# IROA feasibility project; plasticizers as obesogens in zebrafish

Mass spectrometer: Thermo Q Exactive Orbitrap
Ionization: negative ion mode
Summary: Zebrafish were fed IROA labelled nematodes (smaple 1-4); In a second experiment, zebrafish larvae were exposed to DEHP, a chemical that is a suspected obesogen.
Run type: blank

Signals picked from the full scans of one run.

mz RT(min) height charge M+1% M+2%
133.014 3.55 1.5e4 - - -
117.017 3.55 5.9e3 - - -
313.946 3.55 5.9e3 - - -
144.945 3.56 1.1e4 - - -
524.862 3.56 6.7e3 - - -
102.949 3.58 6.6e3 - - -
114.990 3.58 6.5e3 - - -
242.906 3.58 6.4e3 - - -
170.921 3.58 6.1e3 - - -
310.931 3.58 1.3e4 - - -
256.902 3.58 1.1e4 - - -
178.949 3.59 1.8e4 - - -
196.941 3.60 6.6e3 - - -
101.007 3.60 1.0e4 - - -
100.988 3.61 5.0e4 - - -
259.875 3.61 2.0e4 - - -
90.980 3.61 6.1e3 - - -
149.009 3.62 5.9e3 - - -
530.879 3.62 1.7e4 - - -
102.020 3.62 6.9e3 - - -
94.980 3.63 1.3e4 - - -
263.939 3.63 1.2e4 - - -
221.941 3.63 1.4e4 - - -
170.921 3.64 6.7e3 - - -
231.978 3.64 1.1e4 - - -
118.987 3.65 2.6e4 - - -
162.988 3.65 1.4e4 - - -
178.977 3.65 1.1e4 - - -
196.941 3.65 6.3e3 - - -
100.988 3.66 4.6e4 - - -
152.978 3.66 2.0e4 - - -
246.944 3.66 1.4e4 - - -
172.970 3.66 1.7e4 - - -
290.933 3.66 6.6e3 - - -
211.981 3.67 6.3e3 - - -
156.963 3.68 1.4e4 - - -
178.957 3.68 1.3e4 - - -
115.999 3.69 1.1e4 - - -
310.932 3.69 6.7e3 - - -
230.976 3.69 7.2e3 - - -
101.007 3.69 7.0e3 - - -
178.884 3.69 6.3e3 - - -
100.988 3.69 4.7e4 - - -
144.923 3.70 1.6e4 - - -
89.077 3.71 4.8e4 - - -
103.999 3.71 1.1e4 - - -
178.977 3.71 8.9e3 - - -
130.014 3.72 1.4e4 - - -
120.002 3.72 1.2e4 - - -
306.944 3.73 6.8e3 - - -
290.933 3.73 6.1e3 - - -
127.015 3.74 6.0e3 - - -
184.970 3.74 1.4e4 - - -
232.913 3.74 8.7e3 - - -
313.946 3.75 6.3e3 - - -
202.970 3.75 2.0e4 - - -
298.916 3.76 1.4e4 - - -
189.999 3.77 6.7e3 - - -
226.928 3.77 5.9e3 - - -
144.976 3.78 1.6e4 - - -
157.979 3.78 7.1e3 - - -
117.017 3.78 6.5e3 - - -
198.894 3.78 1.6e4 - - -
238.877 3.78 1.5e4 - - -
231.932 3.78 9.8e3 - - -
248.960 3.79 1.7e4 - - -
302.898 3.80 1.2e4 - - -
101.007 3.80 6.7e3 - - -
290.933 3.80 6.9e3 - - -
310.931 3.82 1.1e4 - - -
180.899 3.82 6.1e3 - - -
89.076 3.83 3.9e4 - - -
197.940 3.83 7.2e3 - - -
219.949 3.83 6.7e3 - - -
91.026 3.83 6.0e3 - - -
94.980 3.84 1.1e4 - - -
136.932 3.84 6.6e3 - - -
278.980 3.84 1.8e4 - - -
103.003 3.84 1.5e4 - - -
306.944 3.84 6.6e3 - - -
269.855 3.84 5.8e3 - - -
78.958 3.85 1.9e4 - - -
127.015 3.85 6.3e3 - - -
222.947 3.85 1.6e4 - - -
440.884 3.85 1.3e4 - - -
198.894 3.86 1.5e4 - - -
178.957 3.86 1.5e4 - - -
446.900 3.86 1.2e4 - - -
144.923 3.86 1.8e4 - - -
352.931 3.87 1.3e4 - - -
115.015 3.88 1.0e4 - - -
226.928 3.88 6.4e3 - - -
178.977 3.88 1.1e4 - - -
148.944 3.88 6.4e3 - - -
536.897 3.89 1.2e4 - - -
100.985 3.89 1.3e4 - - -
100.988 3.90 4.7e4 - - -
115.999 3.90 1.2e4 - - -
103.003 3.90 1.4e4 - - -
146.967 3.90 6.5e3 - - -
198.894 3.90 6.6e3 - - -
263.939 3.91 6.1e3 - - -
230.976 3.91 7.1e3 - - -
94.980 3.92 1.1e4 - - -
308.930 3.92 6.6e3 - - -
219.949 3.92 6.6e3 - - -
178.884 3.92 5.9e3 - - -
231.978 3.93 1.1e4 - - -
328.907 3.93 1.4e4 - - -
156.962 3.93 1.3e4 - - -
91.026 3.93 6.5e3 - - -
140.986 3.94 1.5e4 - - -
178.977 3.94 1.2e4 - - -
157.979 3.94 7.2e3 - - -
308.930 3.94 6.1e3 - - -
148.955 3.95 1.8e4 - - -
127.015 3.96 6.7e3 - - -
258.971 3.96 6.2e3 - - -
114.989 3.97 6.4e3 - - -
162.839 3.97 6.1e3 - - -
113.989 3.98 2.2e4 - - -
290.933 3.98 1.0e4 - - -
144.945 3.98 1.1e4 - - -
115.999 3.99 1.0e4 - - -
224.963 4.00 1.5e4 - - -
216.939 4.00 9.1e3 - - -
102.949 4.00 1.1e4 - - -
100.988 4.01 4.8e4 - - -
166.924 4.01 1.4e4 - - -
102.020 4.01 1.3e4 - - -
246.970 4.01 1.3e4 - - -
330.922 4.01 1.2e4 - - -
246.944 4.02 1.4e4 - - -
178.977 4.02 7.6e3 - - -
226.928 4.02 1.3e4 - - -
136.932 4.02 1.1e4 - - -
101.007 4.02 1.1e4 - - -
197.940 4.02 1.0e4 - - -
146.967 4.02 6.6e3 - - -
88.901 4.02 3.9e4 - - -
304.914 4.02 2.2e4 - - -
138.965 4.03 1.9e4 - - -
313.946 4.03 6.7e3 - - -
160.842 4.03 6.4e3 - - -
148.944 4.03 5.9e3 - - -
284.917 4.04 2.4e4 - - -
286.933 4.04 1.0e4 - - -
232.913 4.04 6.9e3 - - -
157.979 4.05 6.0e3 - - -
230.976 4.05 6.0e3 - - -
242.906 4.05 6.1e3 - - -
160.918 4.05 1.2e4 - - -
160.842 4.05 1.1e4 - - -
162.988 4.05 9.6e3 - - -
219.949 4.06 6.1e3 - - -
238.878 4.06 1.3e4 - - -
259.876 4.06 2.4e4 - - -
219.893 4.06 1.3e4 - - -
144.945 4.07 1.1e4 - - -
310.917 4.07 6.8e3 - - -
144.923 4.08 1.8e4 - - -
222.947 4.08 1.3e4 - - -
263.939 4.08 1.2e4 - - -
208.947 4.08 1.6e4 - - -
220.949 4.08 8.5e3 - - -
229.963 4.08 6.9e3 - - -
198.894 4.09 2.1e4 - - -
268.953 4.09 1.7e4 - - -
100.988 4.09 4.4e4 - - -
212.965 4.09 6.0e3 - - -
156.962 4.10 1.4e4 - - -
536.897 4.10 6.4e3 - - -
530.880 4.10 1.5e4 - - -
344.880 4.10 6.5e3 - - -
208.917 4.11 1.3e4 - - -
148.025 4.11 1.4e4 - - -
100.988 4.12 4.8e4 - - -
148.944 4.12 6.0e3 - - -
290.933 4.13 1.0e4 - - -
259.875 4.13 2.2e4 - - -
246.944 4.13 1.4e4 - - -
219.893 4.13 1.4e4 - - -
269.855 4.14 1.1e4 - - -
100.988 4.14 4.8e4 - - -
162.988 4.14 1.4e4 - - -
216.939 4.14 8.3e3 - - -
313.947 4.14 6.7e3 - - -
212.966 4.14 6.0e3 - - -
189.999 4.14 5.9e3 - - -
148.955 4.14 1.9e4 - - -
176.961 4.14 1.3e4 - - -
180.999 4.14 1.3e4 - - -
94.980 4.15 1.2e4 - - -
112.989 4.15 7.1e3 - - -
178.884 4.15 6.8e3 - - -
196.941 4.15 5.9e3 - - -
256.902 4.15 1.2e4 - - -
524.863 4.16 6.6e3 - - -
91.026 4.16 6.0e3 - - -
242.906 4.17 1.2e4 - - -
419.906 4.17 6.3e3 - - -
149.009 4.17 6.0e3 - - -
100.988 4.18 4.2e4 - - -
312.895 4.18 2.0e4 - - -
114.984 4.19 5.8e3 - - -
144.976 4.19 1.4e4 - - -
222.937 4.19 1.2e4 - - -
197.940 4.19 6.1e3 - - -
100.988 4.19 4.6e4 - - -
132.030 4.19 1.5e4 - - -
136.932 4.19 1.1e4 - - -
308.930 4.20 6.7e3 - - -
120.002 4.20 1.0e4 - - -
115.999 4.20 6.3e3 - - -
446.900 4.21 5.8e3 - - -
78.958 4.21 1.5e4 - - -
318.829 4.22 5.9e3 - - -
178.977 4.22 1.0e4 - - -
116.949 4.22 5.9e3 - - -
162.982 4.23 1.8e4 - - -
111.973 4.23 1.3e4 - - -
104.953 4.24 1.4e4 - - -
146.967 4.24 5.9e3 - - -
89.076 4.25 4.1e4 - - -
230.976 4.25 1.0e4 - - -
446.900 4.26 1.1e4 - - -
313.946 4.26 6.0e3 - - -
196.941 4.26 6.0e3 - - -
306.944 4.26 6.7e3 - - -
226.928 4.27 5.9e3 - - -
328.907 4.27 1.6e4 - - -
89.024 4.28 2.4e4 - - -
215.010 4.28 2.0e4 - - -
216.939 4.28 9.0e3 - - -
100.988 4.29 4.3e4 - - -
222.947 4.29 1.5e4 - - -
286.933 4.29 1.2e4 - - -
374.912 4.29 1.2e4 - - -
231.978 4.29 1.2e4 - - -
248.960 4.29 1.4e4 - - -
219.893 4.29 1.2e4 - - -
136.932 4.29 1.2e4 - - -
103.999 4.29 8.9e3 - - -
419.906 4.30 1.3e4 - - -
313.945 4.30 1.0e4 - - -
440.886 4.30 1.2e4 - - -
120.002 4.31 5.9e3 - - -
278.980 4.31 1.9e4 - - -
298.916 4.32 1.6e4 - - -
229.963 4.32 1.3e4 - - -
178.977 4.32 1.1e4 - - -
211.981 4.32 6.2e3 - - -
231.931 4.33 6.0e3 - - -
219.949 4.33 1.0e4 - - -
318.829 4.33 6.3e3 - - -
352.931 4.34 1.2e4 - - -
344.880 4.34 1.2e4 - - -
302.899 4.34 1.2e4 - - -
103.003 4.34 1.8e4 - - -
212.966 4.34 5.8e3 - - -
80.974 4.35 2.9e4 - - -
115.999 4.35 6.2e3 - - -
100.988 4.35 4.6e4 - - -
242.907 4.36 6.3e3 - - -
144.976 4.36 1.4e4 - - -
231.932 4.36 6.6e3 - - -
198.894 4.37 1.4e4 - - -
536.897 4.37 1.1e4 - - -
115.015 4.37 1.4e4 - - -
136.932 4.37 6.8e3 - - -
308.930 4.37 6.4e3 - - -
308.915 4.37 1.4e4 - - -
196.941 4.38 7.1e3 - - -
238.878 4.38 1.3e4 - - -
306.944 4.38 7.0e3 - - -
166.924 4.39 1.6e4 - - -
94.980 4.39 1.1e4 - - -
286.933 4.40 1.1e4 - - -
144.923 4.40 1.8e4 - - -
120.002 4.40 1.2e4 - - -
206.973 4.40 5.9e3 - - -
115.999 4.41 7.0e3 - - -
156.962 4.41 1.1e4 - - -
178.977 4.41 1.1e4 - - -
310.931 4.42 1.2e4 - - -
446.900 4.42 1.1e4 - - -
259.876 4.43 2.8e4 - - -
132.995 4.44 1.7e4 - - -
212.965 4.44 6.2e3 - - -
160.918 4.44 1.6e4 - - -
166.924 4.45 1.4e4 - - -
100.988 4.45 4.9e4 - - -
229.963 4.45 6.5e3 - - -
222.936 4.45 1.2e4 - - -
226.927 4.45 7.0e3 - - -
310.931 4.46 1.2e4 - - -
146.967 4.46 6.8e3 - - -
136.932 4.47 7.0e3 - - -
101.007 4.47 6.2e3 - - -
178.949 4.47 1.7e4 - - -
150.962 4.47 1.3e4 - - -
114.989 4.47 6.0e3 - - -
318.828 4.47 1.2e4 - - -
196.941 4.47 1.1e4 - - -
230.975 4.47 7.2e3 - - -
121.030 4.48 1.4e4 - - -
536.896 4.48 6.5e3 - - -
248.960 4.48 1.7e4 - - -
157.979 4.50 7.1e3 - - -
170.942 4.51 1.9e4 - - -
180.999 4.51 6.2e3 - - -
127.015 4.52 1.1e4 - - -
100.988 4.52 4.9e4 - - -
94.980 4.52 1.2e4 - - -
219.949 4.53 6.1e3 - - -
211.981 4.54 7.0e3 - - -
196.941 4.54 1.2e4 - - -
231.932 4.55 6.4e3 - - -
446.899 4.55 1.1e4 - - -
114.989 4.55 6.0e3 - - -
144.976 4.56 1.5e4 - - -
199.936 4.56 6.6e3 - - -
313.947 4.56 6.4e3 - - -
98.024 4.57 1.7e4 - - -
180.999 4.57 1.1e4 - - -
119.947 4.57 5.9e3 - - -
117.017 4.58 6.1e3 - - -
115.015 4.58 6.0e3 - - -
102.949 4.59 8.8e3 - - -
230.975 4.59 1.2e4 - - -
196.941 4.60 5.9e3 - - -
215.010 4.60 1.7e4 - - -
136.932 4.60 5.8e3 - - -
231.978 4.60 1.6e4 - - -
229.963 4.60 6.6e3 - - -
118.966 4.60 5.9e3 - - -
224.963 4.61 1.7e4 - - -
115.999 4.61 1.2e4 - - -
344.879 4.61 6.9e3 - - -
178.957 4.61 1.5e4 - - -
144.945 4.61 1.2e4 - - -
101.007 4.61 6.5e3 - - -
232.913 4.62 7.3e3 - - -
170.942 4.62 2.0e4 - - -
306.944 4.62 6.9e3 - - -
82.971 4.63 1.3e4 - - -
166.924 4.63 1.6e4 - - -
160.842 4.63 7.0e3 - - -
148.025 4.63 1.3e4 - - -
157.979 4.63 6.3e3 - - -
221.941 4.64 1.7e4 - - -
178.949 4.64 1.6e4 - - -
286.934 4.64 1.2e4 - - -
102.949 4.64 6.1e3 - - -
211.981 4.65 6.7e3 - - -
115.015 4.65 1.2e4 - - -
114.990 4.65 6.2e3 - - -
328.907 4.66 1.9e4 - - -
536.897 4.66 7.4e3 - - -
313.946 4.66 6.9e3 - - -
78.958 4.67 1.5e4 - - -
196.941 4.67 1.2e4 - - -
308.930 4.68 6.5e3 - - -
208.947 4.68 1.5e4 - - -
127.015 4.68 6.9e3 - - -
246.944 4.68 1.5e4 - - -
160.918 4.68 1.4e4 - - -
94.980 4.68 1.2e4 - - -
91.995 4.68 6.7e3 - - -
100.988 4.69 4.6e4 - - -
268.953 4.69 1.6e4 - - -
172.970 4.70 1.9e4 - - -
114.989 4.70 7.1e3 - - -
103.999 4.70 6.5e3 - - -
238.877 4.70 1.4e4 - - -
524.861 4.70 5.9e3 - - -
219.893 4.71 1.3e4 - - -
258.971 4.71 6.0e3 - - -
113.989 4.71 2.0e4 - - -
136.932 4.71 1.5e4 - - -
374.912 4.72 1.3e4 - - -
440.884 4.72 1.3e4 - - -
229.963 4.72 6.1e3 - - -
208.917 4.72 1.4e4 - - -
318.829 4.72 6.6e3 - - -
242.906 4.72 6.2e3 - - -
78.958 4.73 1.7e4 - - -
334.877 4.73 1.2e4 - - -
102.949 4.73 1.1e4 - - -
419.906 4.73 6.4e3 - - -
312.895 4.74 1.9e4 - - -
226.928 4.74 6.7e3 - - -
290.934 4.74 1.4e4 - - -
344.880 4.74 1.2e4 - - -
144.945 4.74 1.2e4 - - -
157.979 4.74 1.1e4 - - -
197.940 4.75 6.6e3 - - -
115.015 4.75 1.3e4 - - -
306.944 4.75 7.1e3 - - -
313.946 4.75 1.1e4 - - -
